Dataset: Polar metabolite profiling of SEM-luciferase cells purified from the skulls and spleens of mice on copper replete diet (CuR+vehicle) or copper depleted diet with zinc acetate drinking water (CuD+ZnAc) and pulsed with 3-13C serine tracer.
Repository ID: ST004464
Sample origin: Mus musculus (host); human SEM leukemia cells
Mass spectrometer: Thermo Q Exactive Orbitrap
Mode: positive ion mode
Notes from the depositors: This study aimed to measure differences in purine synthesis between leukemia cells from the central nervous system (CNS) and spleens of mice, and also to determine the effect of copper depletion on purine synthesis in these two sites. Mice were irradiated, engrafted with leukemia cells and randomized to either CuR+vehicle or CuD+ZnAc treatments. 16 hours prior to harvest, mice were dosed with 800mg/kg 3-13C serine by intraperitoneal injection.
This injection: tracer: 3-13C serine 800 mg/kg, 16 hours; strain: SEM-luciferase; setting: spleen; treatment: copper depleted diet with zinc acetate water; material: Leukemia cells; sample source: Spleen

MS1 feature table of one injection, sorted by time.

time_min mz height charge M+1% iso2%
2.97 141.065 2.6e5 - - -
2.97 605.322 2.0e5 - - -
2.97 267.076 2.0e5 - - -
2.99 137.070 4.5e5 - - -
2.99 139.086 4.3e5 - - -
2.99 749.499 2.0e5 - - -
2.99 283.069 1.8e5 - - -
3.01 477.280 2.3e5 - - -
3.01 424.340 2.2e5 - - -
3.01 156.065 2.2e5 - - -
3.01 155.106 2.1e5 - - -
3.01 446.206 2.1e5 - - -
3.03 442.012 9.5e5 - - -
3.03 412.298 3.8e5 - - -
3.03 136.021 2.0e5 - - -
3.05 240.097 1.1e6 - - -
3.05 213.085 4.2e5 - - -
3.05 146.117 3.3e5 - - -
3.05 136.039 3.3e5 - - -
3.05 433.258 2.8e5 - - -
3.05 298.085 1.6e5 - - -
3.05 140.070 1.6e5 - - -
3.07 71.939 7.0e5 - - -
3.07 830.876 5.3e5 1 40 28
3.07 71.938 5.2e5 - - -
3.07 412.914 4.2e5 - - -
3.07 245.059 3.3e5 - - -
3.07 111.493 2.8e5 - - -
3.07 205.095 2.7e5 - - -
3.07 381.152 2.5e5 - - -
3.07 203.061 2.5e5 - - -
3.07 90.066 2.3e5 - - -
3.07 450.948 2.2e5 - - -
3.07 297.231 1.9e5 - - -
3.07 781.561 1.8e5 - - -
3.07 117.102 1.7e5 - - -
3.07 87.175 1.6e5 - - -
3.09 276.171 6.8e5 - - -
3.09 844.407 6.7e5 - - -
3.09 389.238 2.4e5 - - -
3.09 445.694 2.1e5 - - -
3.09 350.141 2.0e5 - - -
3.09 201.086 1.8e5 - - -
3.09 118.122 1.7e5 - - -
3.09 192.137 1.5e5 - - -
3.11 85.076 6.8e5 - - -
3.11 491.954 6.5e5 1 26 -
3.11 197.128 4.4e5 - - -
3.11 445.994 4.2e5 - - -
3.11 90.547 3.9e5 - - -
3.11 818.899 3.1e5 - - -
3.11 72.050 2.8e5 - - -
3.11 869.915 2.1e5 - - -
3.11 72.049 2.1e5 - - -
3.11 327.187 1.9e5 - - -
3.12 290.077 3.4e5 - - -
3.12 242.095 3.0e5 - - -
3.12 449.955 2.6e5 - - -
3.12 163.075 2.0e5 - - -
3.12 621.406 2.0e5 - - -
3.12 483.378 1.9e5 - - -
3.12 138.054 1.9e5 - - -
3.14 156.149 1.5e5 - - -
3.16 142.122 1.9e5 - - -
3.16 305.145 1.9e5 - - -
3.16 778.541 1.9e5 - - -
3.18 205.084 4.3e5 - - -
3.18 414.013 4.3e5 - - -
3.18 163.147 1.9e5 - - -
3.18 355.324 1.8e5 - - -
3.18 186.148 1.6e5 - - -
3.18 356.262 1.6e5 - - -
3.18 123.080 1.5e5 - - -
3.18 173.132 1.4e5 - - -
3.18 333.286 1.2e5 - - -
3.20 151.097 1.1e6 - - -
3.20 136.086 9.5e5 - - -
3.20 420.933 6.8e5 - - -
3.20 179.092 6.3e5 - - -
3.20 163.097 6.0e5 - - -
3.20 165.113 5.4e5 - - -
3.20 170.092 3.6e5 - - -
3.20 138.066 3.0e5 - - -
3.20 115.086 2.8e5 - - -
3.20 152.070 1.9e5 - - -
3.20 283.181 1.8e5 - - -
3.20 151.086 1.6e5 - - -
3.20 421.312 1.6e5 - - -
3.20 227.100 1.5e5 - - -
3.20 222.028 1.4e5 - - -
3.22 150.054 1.6e5 - - -
3.24 103.131 1.6e5 - - -
3.24 153.065 1.4e5 - - -
3.24 419.090 1.4e5 - - -
3.26 101.070 8.9e5 - - -
3.26 97.076 6.8e5 - - -
3.26 436.907 3.3e5 - - -
3.26 168.065 3.0e5 - - -
3.26 95.060 2.8e5 - - -
3.28 131.033 5.1e5 - - -
